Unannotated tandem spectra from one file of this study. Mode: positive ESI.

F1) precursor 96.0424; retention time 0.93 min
# m/z | rel. int.
54.393 | 618
55.978 | 627
56.598 | 609
72.028 | 835
96.046 | 1000

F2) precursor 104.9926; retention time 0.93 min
# m/z | rel. int.
58.066 | 97
60.081 | 1000

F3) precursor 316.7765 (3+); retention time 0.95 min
# m/z | rel. int.
80.948 | 1000
82.945 | 682
120.004 | 44
138.907 | 36
140.904 | 78
164.931 | 560
169.985 | 49
176.040 | 46
186.913 | 56
198.863 | 75
199.990 | 58
200.859 | 44
222.887 | 60
244.870 | 82

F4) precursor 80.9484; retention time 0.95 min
# m/z | rel. int.
64.839 | 21
66.299 | 17
76.358 | 19
80.948 | 1000

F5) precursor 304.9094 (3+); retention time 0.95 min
# m/z | rel. int.
80.948 | 499
82.945 | 465
104.992 | 333
120.004 | 28
164.029 | 94
164.931 | 100
186.912 | 1000
186.995 | 41
204.923 | 116
244.870 | 340
246.868 | 174

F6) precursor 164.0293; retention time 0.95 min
# m/z | rel. int.
62.982 | 1000
80.948 | 66
82.945 | 575
101.009 | 31
104.992 | 30
119.019 | 21
120.004 | 574
120.967 | 155
124.024 | 23
142.035 | 50
164.030 | 354

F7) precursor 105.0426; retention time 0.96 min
# m/z | rel. int.
58.066 | 107
60.081 | 1000
61.085 | 53
87.045 | 60

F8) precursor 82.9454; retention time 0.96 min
# m/z | rel. int.
55.055 | 37
56.050 | 31
62.025 | 56
71.030 | 129
82.945 | 1000

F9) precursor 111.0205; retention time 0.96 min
# m/z | rel. int.
55.055 | 21
70.066 | 26
77.999 | 503
79.000 | 288
79.997 | 37
84.082 | 212
87.005 | 436
88.004 | 1000
89.003 | 164
97.010 | 78

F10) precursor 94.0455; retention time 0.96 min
# m/z | rel. int.
57.058 | 46
58.066 | 27
62.025 | 536
63.023 | 33
71.029 | 1000
71.074 | 104
72.028 | 63
72.081 | 59
80.035 | 34
82.014 | 52

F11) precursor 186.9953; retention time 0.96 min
# m/z | rel. int.
104.992 | 1000
124.938 | 24
132.957 | 26
155.974 | 21

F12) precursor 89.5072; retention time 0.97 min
# m/z | rel. int.
71.030 | 23
72.045 | 140
72.081 | 1000
72.938 | 26
73.085 | 34
77.999 | 79
87.005 | 80

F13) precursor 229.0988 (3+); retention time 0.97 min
# m/z | rel. int.
70.066 | 141
74.061 | 204
86.007 | 111
86.061 | 402
98.060 | 128
110.061 | 88
126.056 | 175
132.011 | 199
158.082 | 88
176.093 | 382
184.043 | 128
190.054 | 85
204.097 | 184
212.037 | 90
221.126 | 245
246.120 | 340
263.146 | 1000
264.149 | 100

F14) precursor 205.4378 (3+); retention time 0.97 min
# m/z | rel. int.
74.061 | 41
85.029 | 75
86.060 | 76
86.097 | 190
87.045 | 115
98.060 | 37
99.045 | 90
115.040 | 28
146.981 | 1000
149.024 | 39
158.080 | 28
163.968 | 65
176.093 | 187
186.087 | 27
221.123 | 77
246.121 | 118
263.147 | 332
264.149 | 33

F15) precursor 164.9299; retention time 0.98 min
# m/z | rel. int.
62.982 | 319
74.024 | 8
101.008 | 11
119.019 | 10
119.050 | 7
120.004 | 43
120.081 | 35
120.966 | 9
123.044 | 13
124.024 | 9
134.032 | 7
142.035 | 21
142.968 | 9
164.931 | 1000

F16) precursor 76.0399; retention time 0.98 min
# m/z | rel. int.
58.029 | 198
58.066 | 472
58.996 | 30
59.037 | 64
59.069 | 34
59.073 | 119
76.040 | 1000

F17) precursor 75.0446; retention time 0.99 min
# m/z | rel. int.
56.050 | 123
58.066 | 103
75.045 | 1000

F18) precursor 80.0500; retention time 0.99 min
# m/z | rel. int.
53.039 | 13
63.998 | 8
80.050 | 1000

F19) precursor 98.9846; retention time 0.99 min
# m/z | rel. int.
80.974 | 12
98.984 | 1000

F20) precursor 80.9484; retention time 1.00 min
# m/z | rel. int.
53.039 | 125
54.034 | 23
79.055 | 289
80.948 | 1000

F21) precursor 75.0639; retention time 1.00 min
# m/z | rel. int.
74.060 | 1000
74.097 | 9
75.044 | 32
75.064 | 126

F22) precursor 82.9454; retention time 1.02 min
# m/z | rel. int.
55.055 | 434
56.050 | 142
80.058 | 87
82.946 | 1000

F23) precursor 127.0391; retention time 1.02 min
# m/z | rel. int.
53.039 | 7
55.018 | 12
55.055 | 5
71.050 | 16
81.034 | 9
81.070 | 17
82.065 | 11
83.086 | 6
84.081 | 10
99.044 | 8
108.012 | 6
109.028 | 19
109.065 | 10
127.039 | 1000

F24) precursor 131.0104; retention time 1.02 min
# m/z | rel. int.
84.045 | 107
86.097 | 34
87.056 | 33
90.056 | 1000
114.066 | 28

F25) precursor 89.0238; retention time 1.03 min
# m/z | rel. int.
70.066 | 31
72.045 | 1000
72.081 | 72
89.024 | 382

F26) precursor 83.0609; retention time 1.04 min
# m/z | rel. int.
55.055 | 1000
56.050 | 705
83.061 | 940

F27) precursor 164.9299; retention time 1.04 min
# m/z | rel. int.
62.982 | 290
95.050 | 6
119.049 | 6
120.082 | 15
123.044 | 13
131.930 | 9
134.032 | 7
136.047 | 7
164.931 | 1000

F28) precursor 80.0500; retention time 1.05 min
# m/z | rel. int.
53.039 | 15
63.998 | 11
80.050 | 1000

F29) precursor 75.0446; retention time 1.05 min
# m/z | rel. int.
74.060 | 1000
75.045 | 24
75.064 | 120

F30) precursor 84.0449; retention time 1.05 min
# m/z | rel. int.
55.055 | 64
56.050 | 273
57.034 | 19
67.055 | 12
84.045 | 1000

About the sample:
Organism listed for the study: Rattus norvegicus
Acquired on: Thermo Q Exactive HF-X Orbitrap
This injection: method: positive ion mode, reversed phase HSS T3; material: Rat H9C2 cell line; chromatography: Reversed phase; ACQUITY UPLC HSS T3 (100 x 2.1mm,1.8um)
Project: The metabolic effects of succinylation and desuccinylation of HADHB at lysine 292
